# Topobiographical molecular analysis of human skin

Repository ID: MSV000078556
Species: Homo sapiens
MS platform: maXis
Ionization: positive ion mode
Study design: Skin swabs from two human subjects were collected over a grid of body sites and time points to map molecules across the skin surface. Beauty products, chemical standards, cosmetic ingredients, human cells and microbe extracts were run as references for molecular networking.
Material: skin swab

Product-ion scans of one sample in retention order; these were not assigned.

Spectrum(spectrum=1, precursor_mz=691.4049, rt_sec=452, mzs=[689.4311,654.2672,591.4366,590.4325,589.4280,573.4241,572.4200,571.4173,501.3952,483.3703,409.3475,392.2873,391.2777,310.1277,309.1255,287.1499,283.1190,243.1256,239.0848,196.0645,177.0511,142.9389], intensities=[0.06,0.05,0.18,0.24,0.09,0.09,0.34,1.00,0.06,0.07,0.06,0.06,0.11,0.06,0.09,0.08,0.06,0.06,0.16,0.05,0.08,0.06])

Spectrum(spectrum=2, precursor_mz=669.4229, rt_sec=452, mzs=[635.4211,620.6337,592.4365,591.4390,590.4299,589.4287,586.4711,585.4802,584.4802,573.4528,568.4477,545.4003,509.7457,431.2043,376.1827,311.2950,276.1645,205.0199,201.1046,177.1160,164.1041,133.0842], intensities=[0.02,0.02,0.03,0.12,0.31,1.00,0.04,0.04,0.03,0.02,0.02,0.07,0.02,0.02,0.02,0.02,0.02,0.02,0.02,0.03,0.02,0.02])

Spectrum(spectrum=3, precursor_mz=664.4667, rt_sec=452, mzs=[662.3916,662.2960,615.8978,612.9377,589.4284,587.4806,586.4791,585.4775,584.4719,576.1319,568.4530,567.4443,523.4278,427.3364,372.2176,351.8825,315.2018,247.1702,222.1536,211.1225,178.1082,133.0833], intensities=[0.04,0.03,0.03,0.03,0.31,0.04,0.12,0.37,1.00,0.03,0.06,0.15,0.03,0.03,0.04,0.02,0.03,0.03,0.03,0.03,0.02,0.03])

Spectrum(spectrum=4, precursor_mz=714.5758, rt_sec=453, mzs=[713.0078,712.5082,712.0040,711.5038,705.9781,703.4985,702.9898,698.5151,697.5106,635.4660,634.4599,633.4560,590.4281,589.4279,311.2949,309.1920,284.2660,283.2633,221.1380,177.1122,166.0916,133.0858], intensities=[0.07,0.12,0.35,0.22,0.06,0.13,0.14,0.06,0.25,0.06,0.22,0.49,0.05,0.19,0.06,0.08,0.21,1.00,0.07,0.06,0.07,0.12])

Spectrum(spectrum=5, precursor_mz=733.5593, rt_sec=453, mzs=[731.5673,730.5648,714.4158,713.5261,713.4141,656.5214,655.4969,652.4324,651.4387,650.4376,635.4647,634.4578,633.4551,377.2120,333.1843,177.1115,155.0973,146.0959,144.0763,133.0856,131.0704,124.0795], intensities=[0.09,0.22,0.06,0.03,0.11,0.03,0.03,0.03,0.04,0.03,0.15,0.51,1.00,0.03,0.04,0.08,0.03,0.04,0.04,0.15,0.03,0.03])

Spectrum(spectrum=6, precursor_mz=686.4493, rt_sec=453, mzs=[669.5363,636.3938,634.4243,633.9336,611.4689,608.3999,607.3987,606.4011,605.4028,591.4312,590.4327,589.8721,589.4285,571.4222,483.3674,309.3068,283.1195,271.1883,251.0742,233.0673,170.0713,133.0856], intensities=[0.01,0.01,0.01,0.01,0.02,0.02,0.02,0.04,0.03,0.09,0.33,0.01,1.00,0.09,0.01,0.01,0.01,0.01,0.01,0.02,0.01,0.01])

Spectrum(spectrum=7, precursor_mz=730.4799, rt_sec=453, mzs=[725.5123,725.0116,714.5449,713.5408,655.5034,649.4250,636.4598,635.4597,634.4573,633.4547,630.5109,629.5031,615.4430,589.4235,357.3323,337.1073,177.1073,133.0859], intensities=[0.03,0.03,0.01,0.02,0.01,0.02,0.02,0.06,0.35,1.00,0.01,0.01,0.05,0.01,0.01,0.01,0.01,0.01])

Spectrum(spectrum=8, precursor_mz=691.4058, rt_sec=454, mzs=[689.4930,688.5326,684.4731,681.9821,681.4880,680.9786,612.4812,611.4709,591.4342,590.4316,589.4281,572.4236,571.4172,239.0851,222.1418,221.1364,219.1237,199.1235,195.0579,177.1127,151.0343,133.0861], intensities=[0.41,0.09,0.08,0.15,0.12,0.17,0.07,0.31,0.18,0.21,0.10,0.40,1.00,0.16,0.08,0.11,0.07,0.11,0.08,0.28,0.08,0.17])

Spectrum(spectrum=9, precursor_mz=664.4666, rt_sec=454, mzs=[662.1325,659.4647,653.9317,590.4164,589.4272,587.4781,586.4774,585.4753,584.4737,569.4593,568.4497,567.4466,487.0577,427.2789,371.2331,353.2003,289.1698,285.2831,284.2582,253.1922,177.1152,133.0872], intensities=[0.03,0.03,0.03,0.03,0.36,0.03,0.15,0.39,1.00,0.04,0.07,0.36,0.03,0.03,0.04,0.04,0.02,0.04,0.02,0.02,0.03,0.06])

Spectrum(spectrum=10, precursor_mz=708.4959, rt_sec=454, mzs=[706.4900,705.5127,704.0026,703.4885,702.9926,680.9791,633.4538,630.5040,629.5037,628.4987,612.4898,611.4715,365.1398,363.7851,357.3304,340.2093,317.7048,313.3031,265.1654,221.1396,133.0852,111.1190], intensities=[0.04,0.06,0.06,0.12,0.21,0.05,0.11,0.09,0.38,1.00,0.05,0.15,0.04,0.05,0.05,0.03,0.04,0.04,0.06,0.06,0.07,0.04])

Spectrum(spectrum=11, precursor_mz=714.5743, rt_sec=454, mzs=[713.0057,712.5060,712.0062,711.5045,705.4670,703.9963,703.4951,702.9910,697.5078,635.4588,634.4598,633.4552,590.4310,399.2466,313.3100,283.2615,265.1645,232.1278,221.1387,210.1148,177.1118,133.0853], intensities=[0.11,0.27,0.55,0.74,0.07,0.15,0.24,0.21,0.06,0.13,0.39,1.00,0.06,0.06,0.07,0.34,0.08,0.06,0.12,0.06,0.10,0.15])

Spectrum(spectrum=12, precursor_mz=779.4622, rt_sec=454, mzs=[763.5134,759.5633,700.5286,699.5266,680.4850,679.4847,679.4075,678.4841,677.4822,675.4606,661.4732,660.4735,659.4705,635.7721,571.4209,483.3615,387.6952,377.8003,327.1337,309.2818,287.1470,239.0837], intensities=[0.07,0.05,0.05,0.09,0.10,0.43,0.05,0.37,0.18,0.05,0.12,0.50,1.00,0.05,0.06,0.06,0.05,0.05,0.06,0.09,0.06,0.06])

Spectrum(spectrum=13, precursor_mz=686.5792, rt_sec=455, mzs=[681.9689,681.4747,680.9811,672.4579,670.5186,669.5115,611.4827,590.4304,589.4295,571.4179,569.3541,568.8602,343.3166,341.7725,313.3118,311.2925,309.1892,265.1621,221.1383,177.1115,133.0851,117.0910], intensities=[0.19,0.63,0.71,0.12,0.27,0.48,0.14,0.53,1.00,0.14,0.17,0.15,0.12,0.17,0.13,0.17,0.15,0.14,0.22,0.23,0.46,0.13])

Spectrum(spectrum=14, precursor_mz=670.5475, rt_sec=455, mzs=[668.9924,668.4777,667.9849,667.4773,662.4405,661.9539,661.4338,659.9688,659.4662,658.9620,654.4788,653.4822,590.4319,589.4272,357.3316,313.3086,284.2654,283.2624,221.1374,199.1247,177.1113,133.0872], intensities=[0.17,0.21,0.39,0.67,0.12,0.13,0.20,0.16,0.25,0.32,0.11,0.23,0.46,0.88,0.10,0.11,0.26,1.00,0.12,0.12,0.25,0.34])

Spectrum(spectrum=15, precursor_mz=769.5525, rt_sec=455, mzs=[751.5397,726.4778,691.9540,689.4844,678.4829,677.4803,675.5253,674.5333,673.5272,672.5262,667.4637,655.4919,461.2794,370.3354,358.2625,311.2936,283.2653,243.1497,233.0740,229.1419,133.0846,99.1188], intensities=[0.02,0.02,0.03,0.03,0.05,0.88,0.03,0.09,0.50,1.00,0.02,0.03,0.02,0.03,0.02,0.03,0.02,0.02,0.02,0.02,0.02,0.02])

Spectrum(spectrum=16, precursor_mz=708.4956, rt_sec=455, mzs=[706.5160,706.1526,705.4987,705.3965,704.7155,702.9992,633.4579,630.5053,629.5026,628.4966,612.4730,611.4703,372.8202,365.1363,354.2323,337.1001,313.3085,311.2911,283.2606,217.1007,215.1658,210.1185], intensities=[0.07,0.06,0.08,0.07,0.05,0.15,0.19,0.07,0.52,1.00,0.08,0.20,0.05,0.13,0.09,0.05,0.12,0.08,0.13,0.06,0.05,0.05])

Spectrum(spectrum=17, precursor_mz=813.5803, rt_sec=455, mzs=[808.2842,799.0185,796.5563,722.5038,721.5064,719.5558,718.5551,717.5535,716.5533,699.5168,698.7747,447.2665,441.2253,420.2431,419.2412,378.3067,339.2856,334.3336,317.3092,219.1650,155.1056,133.0876], intensities=[0.02,0.02,0.02,0.05,0.45,0.04,0.08,0.35,1.00,0.04,0.02,0.02,0.02,0.02,0.03,0.02,0.08,0.02,0.02,0.01,0.02,0.03])

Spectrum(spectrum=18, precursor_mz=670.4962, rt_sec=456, mzs=[668.9853,668.7465,668.4825,667.9805,667.4800,666.9431,661.9462,659.9658,659.4701,658.9662,590.4326,589.4294,357.3447,341.7748,283.2626,221.1373,178.1146,177.1126,133.0847,131.0713,111.0719,102.0673], intensities=[0.18,0.02,0.41,0.88,1.00,0.02,0.03,0.05,0.06,0.05,0.06,0.09,0.02,0.03,0.09,0.03,0.03,0.08,0.09,0.02,0.02,0.03])

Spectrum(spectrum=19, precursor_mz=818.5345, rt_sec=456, mzs=[816.5272,815.5105,801.4551,743.5534,739.4983,724.5141,723.5132,722.5111,721.5078,719.5546,718.5585,717.5550,716.5541,703.4951,649.5466,442.2373,425.3440,419.2447,339.2880,311.2961,145.0935,121.0637], intensities=[0.02,0.02,0.01,0.03,0.01,0.02,0.06,0.33,1.00,0.02,0.05,0.06,0.03,0.03,0.01,0.01,0.01,0.02,0.05,0.02,0.01,0.01])

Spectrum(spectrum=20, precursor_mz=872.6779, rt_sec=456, mzs=[870.4835,869.4774,868.4683,856.6005,855.5988,788.5819,670.4506,669.9594,463.2728,384.3148,383.3092,351.2452,311.2817,310.2841,309.2791,270.1777,217.1242,204.0902,151.0910,133.0880,116.0826,115.0780], intensities=[0.07,0.11,0.07,0.07,0.07,0.07,0.06,0.22,0.09,0.06,0.13,0.06,0.08,0.25,1.00,0.06,0.06,0.06,0.12,0.08,0.06,0.05])

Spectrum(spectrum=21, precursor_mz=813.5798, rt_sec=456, mzs=[811.5660,811.4894,796.4993,721.5082,718.5564,717.5533,716.5518,716.3905,699.5248,441.2231,419.2427,397.2593,383.3077,340.2932,339.2889,335.3256,334.3287,329.2516,317.3027,309.2798,133.0866,116.1147], intensities=[0.07,0.09,0.06,0.72,0.17,0.41,1.00,0.04,0.05,0.10,0.16,0.07,0.05,0.07,0.20,0.05,0.07,0.04,0.06,0.08,0.05,0.05])

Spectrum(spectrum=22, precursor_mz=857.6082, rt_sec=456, mzs=[855.6233,855.5754,853.6179,766.5425,765.5303,765.1876,762.5854,761.5804,760.5764,651.9252,648.9628,647.9359,485.2509,442.2708,442.2295,441.2257,419.2566,343.1840,311.2926,309.2794,147.1194,133.0820], intensities=[0.05,0.09,0.06,0.07,1.00,0.05,0.20,0.32,0.93,0.06,0.05,0.06,0.06,0.07,0.10,0.48,0.05,0.07,0.06,0.13,0.05,0.05])

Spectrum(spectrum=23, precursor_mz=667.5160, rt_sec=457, mzs=[665.4359,664.4306,662.4500,661.4371,661.0997,659.4624,658.9678,590.4328,589.4365,585.4774,584.4702,532.8084,485.2518,382.2730,358.8838,215.1804,177.1131,146.0963,136.0942,133.0870,131.0713,128.1516], intensities=[0.59,0.24,0.32,0.38,0.27,0.59,0.83,0.35,0.81,0.43,0.30,0.25,0.29,0.26,0.30,0.24,0.33,0.41,0.23,1.00,0.33,0.25])

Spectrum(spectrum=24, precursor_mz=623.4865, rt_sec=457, mzs=[621.9244,621.4061,621.3163,617.9068,617.4152,616.8212,615.9441,615.4406,614.9383,613.3261,606.4004,603.6053,603.4002,545.4068,477.3242,367.1429,283.2614,177.1119,133.0852,124.0799,102.0682,97.1023], intensities=[0.29,0.46,0.23,0.23,0.35,0.22,0.47,0.50,0.88,0.23,0.26,0.22,0.22,0.46,0.21,0.24,0.41,0.51,1.00,0.44,0.22,0.28])

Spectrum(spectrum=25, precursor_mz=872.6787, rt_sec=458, mzs=[870.5894,869.5134,869.4691,855.5939,853.5568,836.5460,667.9879,457.2075,443.2279,442.2296,441.2238,435.3452,418.3427,417.3293,399.3250,378.3532,311.2904,309.2811,227.1271,159.0575,142.9398,95.0813], intensities=[0.09,0.06,0.06,0.07,0.05,0.06,0.08,0.08,0.10,0.16,1.00,0.07,0.05,0.08,0.07,0.07,0.07,0.20,0.08,0.05,0.07,0.05])

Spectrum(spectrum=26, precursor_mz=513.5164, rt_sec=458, mzs=[511.3520,510.3499,496.3830,494.4112,493.4101,453.3364,381.2126,283.1781,275.2577,267.2056,259.2515,258.2519,257.2467,240.2374,239.2375,221.2252,177.0918,151.1473,137.1354,133.0878,109.1019,97.1031], intensities=[0.14,0.24,0.09,0.13,0.06,0.06,0.06,0.25,0.11,0.05,0.06,0.15,0.67,0.16,1.00,0.07,0.15,0.05,0.06,0.08,0.10,0.05])

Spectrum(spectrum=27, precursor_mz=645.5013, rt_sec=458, mzs=[643.5165,643.4214,642.5167,637.9536,637.4669,636.9492,629.4368,627.4478,626.4879,626.4289,625.5027,625.4312,612.4223,607.4210,441.3176,227.1289,213.1096,212.0550,177.1115,134.0899,133.0838,117.0915], intensities=[0.77,0.40,1.00,0.23,0.38,0.73,0.38,0.18,0.18,0.23,0.21,0.28,0.27,0.25,0.27,0.20,0.25,0.20,0.53,0.18,0.58,0.18])

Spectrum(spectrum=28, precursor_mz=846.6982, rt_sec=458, mzs=[830.6339,829.6271,827.5797,753.5035,752.5034,751.5040,442.2294,441.2284,435.3496,429.3405,419.2447,407.2976,373.2516,355.2510,339.2822,331.2172,289.2402,285.2119,233.1773,231.1963,175.1326,173.1532], intensities=[0.66,0.94,0.43,0.37,0.41,0.71,0.34,0.95,0.29,0.28,0.66,0.32,0.36,0.29,0.79,0.30,0.51,0.40,0.39,1.00,0.72,0.66])

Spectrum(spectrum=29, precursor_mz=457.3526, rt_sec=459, mzs=[455.3346,455.2798,442.3691,441.3636,439.3562,437.2534,415.2969,365.2962,363.3457,361.3310,355.2847,311.2919,299.2741,295.3216,295.2328,253.1796,231.0510,153.1213,151.1546,151.0972,141.1620,130.0060], intensities=[1.00,0.51,0.19,0.19,0.20,0.19,0.26,0.19,0.20,0.74,0.19,0.42,0.19,0.19,0.25,0.20,0.19,0.19,0.19,0.95,0.20,0.21])

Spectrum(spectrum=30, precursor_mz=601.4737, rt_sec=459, mzs=[599.4938,599.3689,598.4879,595.9018,595.4017,593.9315,593.4258,592.9265,582.4598,581.4615,455.3418,441.3202,413.3010,383.3115,363.7835,177.1128,146.0931,133.0854,117.0894,111.1159,111.0696,102.0684], intensities=[0.75,0.10,1.00,0.09,0.20,0.17,0.42,0.62,0.10,0.10,0.07,0.07,0.06,0.06,0.06,0.17,0.11,0.51,0.11,0.06,0.07,0.07])

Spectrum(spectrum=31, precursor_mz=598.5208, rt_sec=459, mzs=[593.9371,593.4276,592.9273,584.9145,582.4648,581.4623,480.7999,371.2258,357.3348,343.3246,341.7791,313.3090,309.1909,299.2966,295.6900,265.1622,243.1522,222.1425,221.1375,199.1265,177.1122,133.0860], intensities=[0.14,0.38,1.00,0.09,0.28,0.61,0.40,0.16,0.11,0.10,0.13,0.09,0.19,0.09,0.11,0.11,0.15,0.09,0.24,0.12,0.22,0.37])

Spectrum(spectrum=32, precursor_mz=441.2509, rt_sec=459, mzs=[439.3350,424.2762,407.3631,401.2958,400.2993,297.1283,261.1211,257.2386,257.1462,209.0967,205.1909,199.1332,195.1192,173.1263,152.0971,151.0945,142.9430,139.1542,133.0897,127.0758,125.0956,123.0803], intensities=[0.79,0.52,0.50,0.55,0.74,0.50,0.55,0.50,0.50,0.59,0.48,0.55,0.48,0.48,0.52,1.00,0.57,0.59,0.64,0.55,0.55,0.52])

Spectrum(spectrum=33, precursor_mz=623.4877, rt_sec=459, mzs=[621.4023,619.5103,617.4072,615.9489,615.4408,614.9373,607.4247,603.4276,545.4058,463.3015,415.3232,396.3119,311.2541,270.7074,177.1087,146.0915,133.0859,125.0912,102.0699,97.0964,89.0614,81.8692], intensities=[0.44,0.42,0.64,0.49,0.46,0.63,0.61,0.30,0.42,0.29,0.52,0.32,0.29,0.29,0.31,0.32,1.00,0.33,0.31,0.27,0.30,0.27])

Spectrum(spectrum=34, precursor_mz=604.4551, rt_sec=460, mzs=[602.9430,602.4431,601.9424,601.4390,596.4048,595.8979,595.4077,594.4280,593.9300,593.4269,592.9264,481.3058,419.2303,377.2158,221.1417,177.1108,155.1001,144.0768,134.0874,133.0858,124.0807,117.0920], intensities=[0.15,0.53,1.00,0.87,0.03,0.07,0.05,0.03,0.04,0.16,0.16,0.03,0.03,0.05,0.04,0.13,0.05,0.03,0.03,0.13,0.04,0.03])

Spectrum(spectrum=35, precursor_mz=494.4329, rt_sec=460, mzs=[492.1942,491.4577,478.3812,477.3771,473.1935,471.1875,454.1931,383.2922,374.2305,284.2655,283.2629,283.1745,227.2064,211.2440,187.0263,181.0336,169.1987,155.1829,150.1151,147.0977,133.0850,117.0915], intensities=[0.05,0.12,0.07,0.13,0.09,0.06,0.09,0.06,0.05,0.22,1.00,0.10,0.08,0.07,0.06,0.05,0.07,0.07,0.06,0.05,0.11,0.06])

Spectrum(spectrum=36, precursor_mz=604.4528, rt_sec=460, mzs=[602.9449,602.4448,601.9401,601.4366,601.2582,595.9181,595.4077,593.9263,593.4291,592.9291,543.4992,443.2979,401.2747,311.7523,275.2074,177.1137,169.1289,133.0857,118.0940,116.0862,111.1180,89.0577], intensities=[0.19,0.77,0.87,1.00,0.07,0.07,0.09,0.10,0.25,0.35,0.06,0.05,0.06,0.05,0.06,0.10,0.06,0.12,0.05,0.05,0.09,0.05])

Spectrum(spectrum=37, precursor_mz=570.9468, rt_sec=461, mzs=[569.3942,569.3560,568.8778,568.4649,568.3882,567.8745,562.8967,487.3256,458.7835,450.2762,408.8050,353.2527,314.2814,311.2927,243.1533,221.1364,217.1477,133.0858,131.0841,124.0770,113.0587,95.0096], intensities=[0.70,0.53,0.80,1.00,0.60,0.43,0.44,0.53,0.46,0.66,0.40,0.41,0.41,0.53,0.40,0.46,0.37,0.71,0.37,0.36,0.36,0.39])

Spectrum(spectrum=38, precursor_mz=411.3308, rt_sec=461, mzs=[397.4070,397.3059,396.4218,396.3752,395.3618,394.3692,393.3147,379.2819,353.3237,317.3058,285.2720,259.2098,252.0515,205.2023,201.1499,187.0275,184.1148,171.1126,134.1138,109.1048,107.0708,105.0725], intensities=[0.14,0.16,0.22,0.19,0.16,0.59,0.15,0.16,0.17,1.00,0.14,0.16,0.18,0.21,0.17,0.17,0.15,0.14,0.22,0.16,0.53,0.14])

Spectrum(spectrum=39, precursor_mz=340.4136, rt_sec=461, mzs=[338.1161,325.2724,297.0837,289.2984,163.0764,139.9834,129.0553,111.0437,105.0332], intensities=[0.29,0.26,0.29,0.29,1.00,0.29,0.99,0.78,0.62])

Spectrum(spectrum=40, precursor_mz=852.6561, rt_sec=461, mzs=[851.0116,848.6581,832.6404,812.4727,735.5354,664.5087,618.3875,509.3477,507.3519,467.7326,443.2375,442.2235,441.2271,431.2747,419.2419,365.1214,339.2817,269.7171,227.1943,224.0960,221.2124,216.1264], intensities=[0.56,0.83,0.43,0.41,0.43,0.40,0.43,0.48,0.38,0.38,0.40,0.38,0.97,0.40,0.49,0.38,1.00,0.41,0.59,0.41,0.38,0.40])

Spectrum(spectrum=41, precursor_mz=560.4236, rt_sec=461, mzs=[558.9169,558.4166,557.9142,557.4139,552.3773,551.8804,551.3802,550.4055,549.9027,549.4014,548.8982,437.2747,436.7720,377.2205,363.7871,357.3394,254.1422,221.1398,199.1260,177.1111,133.0862,117.0882], intensities=[0.18,0.61,0.99,1.00,0.08,0.12,0.25,0.07,0.18,0.36,0.35,0.03,0.03,0.03,0.05,0.03,0.04,0.08,0.03,0.13,0.11,0.03])

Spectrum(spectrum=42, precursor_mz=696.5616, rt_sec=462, mzs=[693.9219,693.4606,680.4893,679.5010,483.3665,409.2593,381.2242,369.2568,351.2564,324.2706,311.2832,310.2818,309.2778,295.2259,277.2171,227.1300,221.1415,208.0831,196.1314,160.0721,133.0843,95.0880], intensities=[0.10,0.15,0.12,0.21,0.09,0.10,0.12,0.11,0.25,0.10,0.18,0.25,1.00,0.10,0.19,0.10,0.12,0.10,0.08,0.08,0.08,0.12])

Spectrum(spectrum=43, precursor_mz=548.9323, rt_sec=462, mzs=[546.8604,546.3583,545.8655,540.9006,540.3869,532.4285,531.4294,471.3651,437.7605,428.2641,407.8126,383.7399,364.2899,339.7140,268.0491,241.1097,226.1782,177.1143,171.0996,166.0891,133.0871,113.1306], intensities=[0.75,1.00,0.52,0.55,0.85,0.57,0.72,0.75,0.43,0.57,0.42,0.47,0.55,0.42,0.48,0.83,0.50,0.58,0.42,0.42,0.98,0.58])

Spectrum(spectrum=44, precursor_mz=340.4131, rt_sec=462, mzs=[338.7164,338.1058,327.8787,316.3820,307.2160,285.2547,239.2364,163.0733,129.0546,127.0040,111.0446,105.0352,101.0637], intensities=[0.25,0.55,0.25,0.20,0.23,0.20,0.20,1.00,0.19,0.21,0.26,0.50,0.18])

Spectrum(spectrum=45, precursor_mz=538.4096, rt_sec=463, mzs=[536.9035,536.4050,535.9011,535.4022,530.8707,530.3613,529.8629,529.3651,528.3907,527.8924,527.3892,526.8875,428.2633,414.7646,333.1890,309.1883,265.1654,243.1507,221.1388,177.1114,133.0861,102.0684], intensities=[0.15,0.43,1.00,0.85,0.05,0.12,0.18,0.36,0.09,0.17,0.58,0.51,0.05,0.06,0.05,0.06,0.05,0.07,0.06,0.21,0.17,0.07])

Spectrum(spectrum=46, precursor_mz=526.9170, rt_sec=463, mzs=[525.3661,525.3126,524.8396,524.3508,523.8486,518.6862,482.8505,415.2648,414.7585,406.7455,406.2472,403.2206,367.2558,313.3088,303.6858,297.2140,295.6891,254.1264,243.1547,210.1140,133.0870,111.1148], intensities=[0.51,0.34,0.35,0.84,0.85,0.34,0.33,0.51,0.75,0.43,0.44,0.33,0.34,0.37,0.32,0.35,0.60,0.33,0.38,0.32,1.00,0.35])

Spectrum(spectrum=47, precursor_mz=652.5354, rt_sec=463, mzs=[635.4720,622.8550,549.3270,503.2850,447.3760,433.9875,433.1306,353.2266,338.1068,337.1058,329.3016,310.2778,309.2773,285.2783,227.1300,177.1107,174.9991,141.0982,140.1128,135.1196,107.0894,96.0921], intensities=[0.33,0.09,0.10,0.08,0.08,0.09,0.08,0.08,0.11,0.22,0.08,0.19,1.00,0.09,0.14,0.14,0.09,0.10,0.08,0.08,0.09,0.08])

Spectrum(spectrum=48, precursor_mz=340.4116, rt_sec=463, mzs=[338.1129,306.9304,303.3083,284.2923,281.0595,247.2435,163.0768,149.1328,129.0576,105.0404], intensities=[0.59,0.34,0.42,0.37,0.37,0.24,1.00,0.31,0.27,0.37])

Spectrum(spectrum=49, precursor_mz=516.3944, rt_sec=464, mzs=[514.8912,514.3922,513.8907,513.3878,508.3547,507.8543,507.3544,506.3717,505.8789,505.3765,504.8758,421.2391,395.2286,393.2490,392.7456,377.2184,313.2749,243.1554,221.1364,177.1113,177.0909,133.0853], intensities=[0.10,0.36,0.66,1.00,0.12,0.18,0.47,0.09,0.25,0.53,0.77,0.05,0.07,0.06,0.08,0.05,0.05,0.05,0.07,0.05,0.08,0.16])

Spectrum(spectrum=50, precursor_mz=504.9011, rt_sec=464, mzs=[501.8367,496.8589,496.3554,488.3792,487.3986,484.3829,428.3310,427.3431,422.3812,405.3517,393.2464,392.7514,385.7971,384.2370,363.7895,357.3369,265.1590,221.1382,210.1228,133.0862,117.0916,102.0700], intensities=[0.23,0.52,1.00,0.24,0.34,0.21,0.29,0.35,0.27,0.24,0.26,0.44,0.30,0.38,0.23,0.21,0.23,0.23,0.21,0.21,0.23,0.21])

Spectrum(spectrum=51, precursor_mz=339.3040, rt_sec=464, mzs=[337.3021,337.1033,335.1476,235.1337,231.2053,185.0117,145.0482,133.0981,116.9669,97.9663], intensities=[0.07,1.00,0.07,0.07,0.07,0.08,0.09,0.07,0.07,0.08])

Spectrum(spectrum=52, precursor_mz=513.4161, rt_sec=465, mzs=[510.4295,507.8563,507.3500,506.3793,505.8777,505.3767,504.8752,496.8648,393.7515,393.2533,392.7478,384.2366,341.7777,327.2419,313.3076,298.1659,295.6916,243.1526,221.1391,177.1111,177.0898,133.0856], intensities=[0.05,0.20,0.27,0.11,0.24,0.69,1.00,0.04,0.04,0.12,0.06,0.06,0.05,0.04,0.06,0.05,0.07,0.04,0.06,0.10,0.04,0.23])

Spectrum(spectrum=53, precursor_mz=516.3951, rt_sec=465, mzs=[514.8907,514.3899,513.8910,513.3878,508.3558,507.8510,507.3520,506.3731,505.8807,505.3748,504.8737,501.3825,484.3719,483.3680,395.2257,384.2321,314.2755,313.2729,245.1378,227.1285,171.0990,133.0843], intensities=[0.10,0.39,0.88,1.00,0.11,0.34,0.29,0.10,0.22,0.57,0.58,0.16,0.11,0.49,0.09,0.10,0.10,0.40,0.53,0.39,0.11,0.11])

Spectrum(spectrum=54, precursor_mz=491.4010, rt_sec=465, mzs=[485.8375,485.3388,484.3645,483.8621,483.3619,482.8614,481.2594,474.3466,377.2155,373.2130,371.2367,370.7344,363.1716,362.2252,341.7822,313.3050,295.6943,274.1794,221.1404,177.1102,133.0863,124.0814], intensities=[0.18,0.36,0.10,0.23,0.45,1.00,0.03,0.05,0.03,0.05,0.05,0.07,0.03,0.07,0.03,0.04,0.04,0.03,0.04,0.06,0.15,0.05])

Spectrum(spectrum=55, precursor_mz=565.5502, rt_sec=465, mzs=[551.4542,548.5077,547.5048,547.4180,530.4996,529.4990,523.4159,310.2802,309.2784,284.2688,283.2636,266.2556,265.2534,247.2404,227.2001,213.1854,181.1590,171.1406,149.1329,121.0986,109.0984,97.0651], intensities=[0.05,0.05,0.07,0.07,0.09,0.14,0.05,0.08,0.21,0.12,0.53,0.15,1.00,0.12,0.08,0.05,0.10,0.06,0.05,0.07,0.05,0.06])

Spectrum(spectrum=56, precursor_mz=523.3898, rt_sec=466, mzs=[521.4343,521.3036,521.2468,507.5068,504.4733,503.4769,458.1916,443.3886,333.0138,315.3286,311.2342,310.3331,309.3323,275.2398,257.2990,247.1858,221.1768,219.1441,211.1345,193.1919,168.1743,125.1172], intensities=[0.52,0.55,0.14,0.18,0.16,0.15,0.14,0.20,0.15,0.16,0.15,0.26,1.00,0.16,0.18,0.21,0.14,0.14,0.16,0.15,0.15,0.14])

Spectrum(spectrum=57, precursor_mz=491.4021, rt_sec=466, mzs=[486.4242,485.9241,485.4226,484.4537,483.9481,483.4456,482.9448,474.9318,474.4290,385.8753,373.2785,371.2988,370.7979,362.2836,313.3655,274.2281,254.1871,221.1791,210.1515,177.1398,133.1089,102.0836], intensities=[0.06,0.13,0.38,0.06,0.16,0.53,1.00,0.04,0.06,0.03,0.03,0.05,0.07,0.04,0.05,0.03,0.03,0.03,0.04,0.04,0.10,0.04])

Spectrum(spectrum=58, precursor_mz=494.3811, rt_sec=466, mzs=[492.4609,491.9622,491.4589,486.4286,485.9221,485.4226,484.9396,484.4474,483.9441,483.4441,482.9450,374.2827,371.3045,370.8033,362.7867,362.2851,317.7546,243.1897,221.1768,177.1422,133.1091,102.0848], intensities=[0.26,0.56,0.77,0.20,0.63,0.78,0.08,0.15,0.29,0.85,1.00,0.09,0.12,0.13,0.10,0.15,0.08,0.09,0.10,0.14,0.28,0.09])

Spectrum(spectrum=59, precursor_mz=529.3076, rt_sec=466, mzs=[527.4554,527.4111,526.4619,495.4510,449.4576,425.3920,389.3247,339.3425,327.3112,308.2703,293.2680,243.1750,232.1682,231.1483,227.1659,227.1273,219.1821,213.1516,208.1850,142.9625,136.1270,129.0893], intensities=[0.71,0.71,0.55,0.47,0.49,0.61,0.51,0.51,0.45,0.47,0.43,0.45,0.43,0.51,0.92,0.45,0.43,0.43,0.47,1.00,0.41,0.43])

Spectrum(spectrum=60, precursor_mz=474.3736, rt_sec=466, mzs=[472.4213,471.9186,468.9193,465.4046,464.9134,464.4098,463.9067,463.4062,459.4465,437.3163,362.7886,362.2816,351.2601,309.3313,254.1840,243.1871,232.1664,210.1509,177.1420,144.1017,133.1071,102.0836], intensities=[0.66,0.75,0.05,0.07,0.10,0.24,0.52,1.00,0.10,0.06,0.05,0.06,0.25,0.11,0.05,0.08,0.05,0.06,0.09,0.06,0.11,0.05])
